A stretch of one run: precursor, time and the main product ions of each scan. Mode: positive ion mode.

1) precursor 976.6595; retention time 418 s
# 30-100%
272.1157,568.3994,695.5004,696.5034,822.6017
# 5-30%
164.0857,273.1187,300.1122,540.4014,566.3799,569.4064,693.4837,697.5092,823.6048

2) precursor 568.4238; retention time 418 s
# 30-100%
109.0732,121.0754,145.0785,147.0928,157.0788,205.1410,237.0647,311.2472,488.3641
# 5-30%
123.0907,133.0764,143.0628,171.0960,173.1122

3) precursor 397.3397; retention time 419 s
# 30-100%
97.0348,109.0364,312.3164,313.3193,394.3399,395.3446,397.3398
# 5-30%
69.0361,83.0540,123.0545,134.0707,364.3122,394.3976,395.3974

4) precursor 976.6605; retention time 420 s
# 30-100%
164.0851,272.1157,566.3822,568.3975,693.4846,695.5043,696.5070,822.6019
# 5-30%
538.3873,569.4006,694.4866,820.5899,821.5936,823.6073

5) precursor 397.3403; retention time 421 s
# 30-100%
97.0356,109.0369,312.3159,313.3201
# 5-30%
69.0359,83.0528,123.0536,364.3123,394.3390,394.3964,395.3445,395.4000,397.3404
# 0-5%
134.0732

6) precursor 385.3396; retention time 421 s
# 30-100%
97.0349,109.0371,385.3389
# 5-30%
95.0553,107.0580,109.0735,110.0404,121.0740,123.0543,159.0953,173.1127,177.1057,241.1804,367.3300

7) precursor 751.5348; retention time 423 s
# 30-100%
751.5360
# 5-30%
633.3047
# 0-5%
320.2255,321.2112,378.2763,400.2914,402.2952,495.2941,573.2828,634.3093,748.5148,748.5683,749.4615,749.5139

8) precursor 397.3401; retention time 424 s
# 30-100%
97.0352,109.0371,312.3157,313.3190,397.3387
# 5-30%
69.0356,83.0545,110.0408,125.1057,364.3131,394.3401,394.3994,395.3440,395.3987

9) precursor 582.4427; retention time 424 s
# 30-100%
119.0589,121.0746,133.0766,145.0782,153.1037,157.0779,159.0944,169.0796,171.0954,173.1115,175.1279,187.1283,197.1145,209.1164

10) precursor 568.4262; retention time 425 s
# 30-100%
105.0415,109.0735,119.0592,121.0747,133.0762,145.0781,147.0930,157.0786,159.0950,173.1107,197.1137,209.1138
# 5-30%
169.0804,183.0966

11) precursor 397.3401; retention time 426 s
# 30-100%
97.0351,109.0371,312.3159,313.3188,397.3403
# 5-30%
69.0360,83.0535,110.0403,123.0539,364.3094,394.3444,394.3961,395.3404,395.4009

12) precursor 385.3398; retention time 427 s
# 30-100%
97.0351,109.0369,385.3393
# 5-30%
81.0379,95.0556,107.0574,109.0732,110.0404,119.0593,123.0543,159.0943,163.0899,173.1117,367.3279

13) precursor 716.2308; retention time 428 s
# 30-100%
237.0643,299.0501,355.0614,359.0204
# 5-30%
223.0476,225.0278,238.0648,284.9983,341.0088,356.0631,357.0594,360.0215,371.0930,429.0834

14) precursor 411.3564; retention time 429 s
# 30-100%
97.0352,109.0367
# 5-30%
95.0553,107.0577,109.0731,110.0401,119.0588,121.0747,123.0539,123.0905,135.0924,159.0939,163.0902,411.3566

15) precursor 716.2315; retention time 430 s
# 30-100%
237.0640,284.9977,299.0507,355.0611,356.0620,359.0202,429.0832
# 5-30%
223.0473,238.0645,341.0092,357.0592,360.0196,371.0936,665.2510

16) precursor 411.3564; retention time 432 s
# 30-100%
97.0354,109.0367
# 5-30%
107.0570,121.0750,123.0545,123.0906,135.0913,145.0778,147.0948,149.1099,159.0948,161.1116,177.1076,411.3573

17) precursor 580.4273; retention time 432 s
# 30-100%
119.0575,121.0750,133.0396,133.0773,145.0783,147.0931,151.0885,153.1049,157.0794,159.0929,183.0981,195.0981,197.1139,209.1147

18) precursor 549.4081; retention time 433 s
# 30-100%
93.0395,119.0596,121.0747,123.0902,133.0396,133.0766,145.0771,147.0926,157.0790,159.0942,171.0963,185.1120,197.1138,209.1166

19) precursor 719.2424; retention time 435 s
# 30-100%
665.2545,666.2537,667.2540,683.2634,719.2403
# 5-30%
286.2380,344.2823,497.2774,605.2292,633.2282,641.2134,668.2561,701.2326,703.2276

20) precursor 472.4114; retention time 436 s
# 30-100%
284.2829,366.3647
# 5-30%
107.0210,112.0850,285.2886,367.3682,469.4566,472.4094
# 0-5%
95.0568,102.0630,108.0229,123.0184,236.1508,470.4280

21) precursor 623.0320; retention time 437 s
# 30-100%
477.9859,540.0034,623.0316
# 5-30%
289.9317,331.9452,351.9513,393.9636,413.9705,415.9666,455.9827,457.9800,475.9895,541.0061,558.0146

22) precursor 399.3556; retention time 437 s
# 30-100%
97.0346,109.0368,399.3553
# 5-30%
83.0545,95.0559,110.0400,121.0742,123.0549,135.0913,145.0773,175.1270,209.0595,381.3477,397.3466

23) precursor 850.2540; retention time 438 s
# 30-100%
299.0510,355.0612,356.0630,359.0208,371.0937
# 5-30%
223.0473,284.9987,297.0725,357.0591,360.0198,372.0942,429.0846,430.0826,445.1144

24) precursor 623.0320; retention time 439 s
# 30-100%
477.9861,540.0045,623.0321
# 5-30%
289.9327,331.9441,351.9532,393.9644,413.9713,415.9676,455.9834,457.9776,475.9897,541.0077,558.0153

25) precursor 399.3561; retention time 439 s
# 30-100%
97.0359,109.0369,399.3572
# 5-30%
81.0382,109.0725,110.0407,123.0541,145.0761,149.1104,159.0962,163.0924,177.1057,255.1957,381.3468

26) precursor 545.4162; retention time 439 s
# 30-100%
191.0855
# 5-30%
192.0874,542.5639,543.5677,545.4163
# 0-5%
223.1136,264.1817,267.1043,494.0021,543.4343

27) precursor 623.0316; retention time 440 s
# 30-100%
477.9851,540.0042,623.0316
# 5-30%
289.9321,331.9444,351.9507,393.9643,413.9709,415.9663,455.9838,457.9769,475.9904,541.0052,558.0151

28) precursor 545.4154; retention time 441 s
# 30-100%
191.0845
# 5-30%
192.0893,209.0972,542.5633,543.4323,543.5685,545.4171
# 0-5%
135.0942,223.1144,259.1647,512.4490,542.4863,543.3791,543.4739

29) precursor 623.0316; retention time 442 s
# 30-100%
477.9854,540.0044,623.0320
# 5-30%
289.9315,331.9438,351.9523,393.9629,413.9705,415.9672,455.9820,457.9814,475.9904,541.0059,558.0151

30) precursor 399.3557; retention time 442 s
# 30-100%
97.0350,109.0369,399.3550
# 5-30%
98.0370,109.0734,110.0411,121.0739,123.0537,133.0773,147.0941,149.1078,159.0951,199.1314,381.3481

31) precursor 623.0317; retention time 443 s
# 30-100%
477.9855,540.0038,558.0146,623.0316
# 5-30%
289.9317,331.9435,351.9510,393.9642,413.9703,415.9660,455.9831,457.9801,475.9906,541.0079

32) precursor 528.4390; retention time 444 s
# 30-100%
185.0415,187.0555,199.0580,274.1675,409.3062,411.3174,415.2169,528.4415
# 5-30%
111.0907,159.0213,169.0789,456.2544,496.4125,525.4625

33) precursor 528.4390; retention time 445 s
# 30-100%
111.0882,185.0396,187.0570,199.0588,274.1663,409.3027,411.3192,415.2134,496.4135,528.4409
# 5-30%
83.0543,97.0716,456.2522,525.4582

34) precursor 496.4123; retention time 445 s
# 30-100%
496.4104
# 5-30%
268.1568,286.1679,410.3342,450.4041,478.4048,479.4066,494.4597
# 0-5%
171.0611,408.3208,422.3433,451.4091,493.4471,494.5629

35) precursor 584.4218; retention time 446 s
# 30-100%
105.0413,119.0593,121.0746,123.0919,133.0757,145.0780,147.0925,153.1051,157.0793,159.0944,165.1064,177.1069,205.1401,333.2313

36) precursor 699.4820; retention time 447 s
# 30-100%
699.4824
# 5-30%
237.0643,311.2868,613.4432,614.4470,697.5524
# 0-5%
195.0792,239.0663,312.2823,527.4012,615.4535,696.4634,696.6458,697.6431

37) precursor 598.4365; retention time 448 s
# 30-100%
105.0412,119.0582,121.0759,135.0927,145.0780,147.0938,153.1043,157.0786,165.1056,171.0980,177.1417,209.1144,321.1713,474.3802

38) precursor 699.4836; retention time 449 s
# 30-100%
699.4827
# 5-30%
237.0648,311.2839,613.4460,614.4500,697.5605
# 0-5%
238.0658,312.2876,362.3328,527.4079,615.4474,696.5269,696.6450,697.6649

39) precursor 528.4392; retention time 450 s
# 30-100%
129.0447,159.0222,169.0804,185.0401,187.0565,199.0575,409.3043,411.3199,496.4149,528.4426
# 5-30%
171.0596,173.0383,395.2881,412.3228

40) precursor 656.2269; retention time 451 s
# 30-100%
237.0644
# 5-30%
105.0419,238.0650,239.0607,270.1721,298.1712,311.0888,315.1726,316.1791,402.2397,653.4562,653.5045,654.6566
# 0-5%
283.2477

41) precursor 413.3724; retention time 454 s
# 30-100%
97.0360,109.0370,413.3701
# 5-30%
95.0567,110.0402,123.0544,133.0796,145.0783,147.0937,159.0932,255.1970,356.2851,395.3598,411.1944

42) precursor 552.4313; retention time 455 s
# 30-100%
119.0592,121.0747,133.0773,145.0775,147.0939,157.0789,159.0947,171.0956,173.1119,175.1281,185.1113,197.1136,460.3668,550.6269

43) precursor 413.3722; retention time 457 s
# 30-100%
97.0356,109.0367,413.3721
# 5-30%
95.0563,109.0725,110.0400,123.0156,123.0547,123.0904,159.0938,187.1293,217.1435,241.1794,395.3630

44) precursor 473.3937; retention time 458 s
# 30-100%
473.3921
# 5-30%
105.0420,123.0145,197.0640,211.0766,309.1220,470.4708,471.3170,471.3641

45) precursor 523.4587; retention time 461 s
# 30-100%
523.4589
# 5-30%
96.0384,152.1090,200.1145,232.1084,521.4716
# 0-5%
105.0415,119.0577,237.0976,241.1564,255.1746,256.1744,279.1137,521.4083

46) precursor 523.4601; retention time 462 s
# 30-100%
523.4587
# 5-30%
96.0383,152.1098,200.1145,232.1027,241.1535,521.4828
# 0-5%
105.0402,145.0765,177.0688,185.0901,209.0619,312.3173,520.4028

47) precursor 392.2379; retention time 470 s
# 30-100%
167.9729
# 5-30%
168.9744,169.9686,392.2397
# 0-5%
123.0163,390.3086

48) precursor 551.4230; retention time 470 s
# 30-100%
95.0552,105.0421,107.0581,119.0584,121.0753,123.0156,133.0758,147.0943,171.0969,195.0945,197.1145,205.1419,460.3644,549.4542

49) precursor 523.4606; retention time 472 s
# 30-100%
523.4606
# 5-30%
96.0410,105.0430,200.1109,232.1058,241.1553,255.1717,521.4689
# 0-5%
123.0164,152.1107,177.0679,181.0604,256.1798,521.3032

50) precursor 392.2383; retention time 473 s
# 30-100%
167.9722
# 5-30%
168.9742,169.9712,392.2394
# 0-5%
134.0714,323.1689,335.1757,390.3111

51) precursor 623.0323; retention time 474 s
# 30-100%
477.9863,540.0038,623.0324
# 5-30%
289.9317,331.9452,351.9499,393.9645,413.9693,415.9662,455.9839,457.9813,475.9883,541.0084,558.0144

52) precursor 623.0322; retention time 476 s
# 30-100%
477.9852,540.0043,623.0318
# 5-30%
299.1848,331.9450,351.9539,393.9629,413.9701,415.9693,455.9833,457.9744,475.9883,541.0100,558.0150

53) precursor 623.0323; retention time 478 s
# 30-100%
477.9875,540.0038,623.0321
# 5-30%
289.9326,299.1838,313.2008,331.9433,393.9630,413.9719,415.9648,455.9819,475.9897,541.0060,558.0153

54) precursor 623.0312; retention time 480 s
# 30-100%
540.0044,623.0315
# 5-30%
299.1857,313.2005,331.9426,351.9500,393.9637,413.9707,415.9680,455.9830,475.9912,477.9868,541.0049,558.0161

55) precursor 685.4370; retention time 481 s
# 30-100%
685.4367
# 0-5%
625.4792

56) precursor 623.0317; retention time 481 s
# 30-100%
540.0042,623.0300
# 5-30%
299.1833,313.2011,331.9451,351.9507,393.9645,413.9715,415.9641,455.9822,475.9882,477.9856,541.0046,558.0136

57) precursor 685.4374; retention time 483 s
# 30-100%
685.4374
# 0-5%
685.5490

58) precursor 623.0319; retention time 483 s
# 30-100%
477.9854,540.0034,558.0148,623.0309
# 5-30%
299.1842,313.2018,327.2531,331.9450,371.2453,393.9645,413.9706,415.9670,455.9814,475.9882

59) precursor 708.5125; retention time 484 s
# 30-100%
495.2617,496.2668,551.3268,552.3311,607.3915,608.3937,663.4534,664.4573
# 5-30%
439.1969,498.2958,499.2943,553.3341,609.3947,665.4652

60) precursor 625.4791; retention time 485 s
# 30-100%
622.0289
# 5-30%
299.1849,313.2019,327.2532,477.9873,540.0045,590.4150,623.0319,625.4770
# 0-5%
393.9635,455.9819,475.9919,541.0095,558.0138

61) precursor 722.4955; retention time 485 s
# 30-100%
685.4373
# 5-30%
495.2623,551.3279,552.3306,607.3912,608.3972,663.4551,686.4406
# 0-5%
439.1957,496.2677,664.4594

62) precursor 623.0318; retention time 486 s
# 30-100%
299.1837,540.0043,623.0317
# 5-30%
313.2014,327.2547,331.9452,371.2452,393.9620,413.9696,415.9648,455.9845,475.9898,477.9870,558.0153

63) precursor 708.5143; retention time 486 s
# 30-100%
495.2640,551.3266,552.3317,607.3903,608.3958,663.4552,664.4587
# 5-30%
338.3347,439.1995,496.2661,498.2926,553.3345,625.4783,706.3646

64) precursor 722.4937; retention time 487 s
# 30-100%
685.4362
# 5-30%
495.2637,551.3273,552.3306,607.3908,608.3959,663.4540,686.4404
# 0-5%
439.1964,496.2647,664.4576

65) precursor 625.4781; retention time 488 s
# 30-100%
622.0286,623.0311
# 5-30%
299.1846,313.2010,327.2539,477.9847,540.0036,590.4144,625.4774
# 0-5%
371.2453,393.9629,455.9825,475.9909,558.0155

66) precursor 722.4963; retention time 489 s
# 30-100%
685.4377
# 5-30%
495.2643,551.3258,607.3931,663.4528,686.4416
# 0-5%
439.2022,496.2677,552.3231,608.3914,664.4558,687.4405,719.4836,720.5936

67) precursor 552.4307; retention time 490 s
# 30-100%
550.6252
# 5-30%
95.0569,107.0573,119.0593,121.0736,133.0781,147.0946,171.0960,173.1105,175.1252,177.1440,181.0634,183.0968,209.1149

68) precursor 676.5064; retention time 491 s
# 30-100%
364.3135,640.5279
# 5-30%
365.3181,366.3212,400.2932,641.5337,673.5455,674.6221,676.5062
# 0-5%
338.2901,401.2921,551.3260,642.5321,673.6047

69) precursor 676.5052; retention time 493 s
# 30-100%
364.3138,640.5288
# 5-30%
365.3143,400.2898,641.5304,642.5359,673.5233,674.6068
# 0-5%
181.0635,338.2908,366.3215,673.4715,673.5883,676.5053

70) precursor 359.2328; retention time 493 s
# 30-100%
359.2325
# 0-5%
357.2508

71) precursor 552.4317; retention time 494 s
# 30-100%
550.6260
# 5-30%
105.0428,119.0592,133.0753,145.0780,157.0779,159.0961,177.1425,183.0956,195.0965,197.1141,205.1400,459.3557,472.3642

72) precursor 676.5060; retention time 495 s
# 30-100%
364.3131,640.5284
# 5-30%
365.3166,641.5306,642.5307,673.5801,676.5031
# 0-5%
123.0159,366.3144,382.2136,607.3799,640.3901,674.3562,674.6031

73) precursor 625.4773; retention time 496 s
# 30-100%
299.1842,622.0287
# 5-30%
300.1877,371.2452,540.0045,590.4141,623.0320
# 0-5%
393.9649,455.9808,477.9874,541.0046,558.0175,591.4186,592.4114

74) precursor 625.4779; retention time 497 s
# 30-100%
299.1847,622.0287
# 5-30%
300.1878,371.2464,477.9880,540.0040,558.0158,590.4151,623.0320
# 0-5%
393.9642,455.9856,541.0098,591.4179,592.4146

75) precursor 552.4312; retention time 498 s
# 30-100%
205.1416,550.6270
# 5-30%
95.0569,105.0417,107.0575,119.0582,121.0746,145.0778,157.0783,185.1133,209.1149,459.3590,472.3652,473.3688

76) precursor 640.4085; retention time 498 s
# 30-100%
604.4310,605.4336,606.4296,640.4075
# 5-30%
607.4317,638.5449
# 0-5%
147.0952,329.1514,568.4580,602.4108,608.4424,637.4446,637.5434,638.4606

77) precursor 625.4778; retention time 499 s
# 30-100%
299.1843,622.0291,623.0316
# 5-30%
300.1883,371.2439,477.9846,540.0054,558.0129
# 0-5%
393.9629,413.9707,455.9814,475.9907,541.0065,590.4112

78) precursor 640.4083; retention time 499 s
# 30-100%
604.4319,605.4349,606.4305,640.4073
# 5-30%
607.4325
# 0-5%
283.2530,380.1736,563.4174,568.4497,569.4548,608.4337,637.4627,637.5256,638.5299

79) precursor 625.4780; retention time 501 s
# 30-100%
299.1844,622.0287,623.0323
# 5-30%
300.1876,371.2465,393.9625,477.9851,540.0042,558.0165
# 0-5%
413.9703,455.9828,475.9904,541.0068,590.4166

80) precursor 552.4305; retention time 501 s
# 30-100%
205.1410,459.3581,472.3655,550.6271
# 5-30%
107.0571,121.0740,133.0759,145.0773,147.0928,157.0790,171.0969,173.1121,209.1150,460.3614

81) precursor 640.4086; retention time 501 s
# 30-100%
604.4318,605.4348,606.4292,640.4071
# 5-30%
607.4305
# 0-5%
562.4250,568.4558,637.4598,638.5278,638.5553

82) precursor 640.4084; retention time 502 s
# 30-100%
604.4319,605.4351,606.4305,640.4081
# 5-30%
607.4369
# 0-5%
380.1741,562.4186,568.4563,569.4570,637.4575,637.5561,638.5289

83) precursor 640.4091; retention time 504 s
# 30-100%
604.4315,605.4346,606.4301,640.4081
# 5-30%
607.4343
# 0-5%
380.1743,562.4169,568.4535,608.4366,637.4608,638.5416

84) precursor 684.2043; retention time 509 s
# 30-100%
225.0282,239.0797,284.9975,299.0502,355.0605,359.0205,360.0225,429.0835
# 5-30%
105.0416,167.0350,341.0078,356.0643,361.0214,430.0818

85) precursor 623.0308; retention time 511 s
# 30-100%
540.0032,623.0325
# 5-30%
239.0744,331.9431,351.9520,393.9636,413.9734,415.9680,455.9840,475.9906,477.9855,541.0048,558.0157,620.3902

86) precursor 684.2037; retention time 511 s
# 30-100%
225.0254,239.0797,355.0624,359.0187,360.0218,429.0863
# 5-30%
149.0222,170.0972,284.9988,299.0483,341.0106,356.0615,430.0791,681.5627

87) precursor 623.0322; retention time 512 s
# 30-100%
477.9888,540.0035,623.0311
# 5-30%
299.1842,331.9438,351.9500,393.9644,413.9734,415.9651,455.9848,475.9900,541.0060,558.0154,620.3879

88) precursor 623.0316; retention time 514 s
# 30-100%
477.9841,540.0038,558.0165,623.0318
# 5-30%
239.0742,331.9463,351.9528,393.9641,413.9708,415.9677,455.9822,457.9779,475.9885,620.3944

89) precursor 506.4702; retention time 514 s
# 30-100%
506.4692
# 0-5%
123.0155,179.0458,237.0953,277.1291,322.2452,434.3802,503.3203,503.3682,503.4101,503.4386,503.4941,504.4444,504.4944

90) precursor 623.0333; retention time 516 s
# 30-100%
477.9855,540.0033,623.0314
# 5-30%
289.9319,331.9456,393.9623,413.9687,415.9686,455.9843,475.9926,541.0067,558.0144,620.3878,620.5314

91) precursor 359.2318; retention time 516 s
# 30-100%
359.2317
# 5-30%
209.0618
# 0-5%
183.0450

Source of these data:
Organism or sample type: Moorena bouillonii
Instrument: impact HD
This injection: latitude and longitude as deposited: 13.44 N, 144.64 E; material: cyanobacterial biomass; extract: dichloromethane-methanol (2:1); shrimp association: shrimp; setting: Guam
Project: Moorena bouillonii extracts
MassIVE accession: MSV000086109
